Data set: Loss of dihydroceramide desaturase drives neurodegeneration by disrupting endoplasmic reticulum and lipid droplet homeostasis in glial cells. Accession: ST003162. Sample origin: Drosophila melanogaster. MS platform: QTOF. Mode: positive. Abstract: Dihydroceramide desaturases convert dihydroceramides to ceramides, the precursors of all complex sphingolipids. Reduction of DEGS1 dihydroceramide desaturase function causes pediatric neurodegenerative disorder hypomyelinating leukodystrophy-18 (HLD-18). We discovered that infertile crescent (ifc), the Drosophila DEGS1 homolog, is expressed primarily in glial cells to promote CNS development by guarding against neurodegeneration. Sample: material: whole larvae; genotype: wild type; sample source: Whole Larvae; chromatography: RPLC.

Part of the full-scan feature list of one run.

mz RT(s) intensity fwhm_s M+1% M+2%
351.177 80 6.5e3 2 - -
188.139 80 6.5e3 3 - -
179.049 80 5.9e3 2 - -
324.058 80 5.8e3 3 - -
233.150 80 5.8e3 2 - -
273.145 80 5.6e3 3 30 -
244.130 80 5.6e3 2 - -
268.103 80 5.4e3 2 - -
302.136 80 5.3e3 2 - -
319.161 80 5.1e3 3 - -
207.006 80 5.1e3 2 - -
1266.040 80 4.5e3 2 - -
445.112 80 4.0e3 1 - -
245.114 80 4.0e3 1 - -
97.028 80 3.7e3 5 - -
106.050 80 3.6e3 3 - -
337.144 80 3.3e3 2 - -
436.161 80 3.2e3 2 - -
601.333 80 3.2e3 3 52 -
252.108 80 3.1e3 2 - -
244.166 80 3.0e3 3 - -
221.150 80 3.0e3 2 - -
219.006 80 2.9e3 3 - -
78.034 80 2.5e3 2 - -
225.123 80 2.3e3 4 - -
81.034 80 2.2e3 3 - -
302.244 80 2.1e3 2 - -
347.192 80 2.1e3 2 - -
504.281 80 1.8e3 2 - -
237.016 80 1.7e3 2 - -
282.120 80 9.5e3 3 - -
689.211 80 8.9e3 3 28 -
124.087 80 7.0e3 1 - -
545.069 80 6.0e3 2 - -
686.097 80 5.9e3 2 - -
247.140 80 5.6e3 2 - -
357.056 80 5.4e3 2 - -
144.102 80 5.2e3 5 - -
80.049 80 5.0e3 3 - -
62.963 80 4.9e3 2 - -
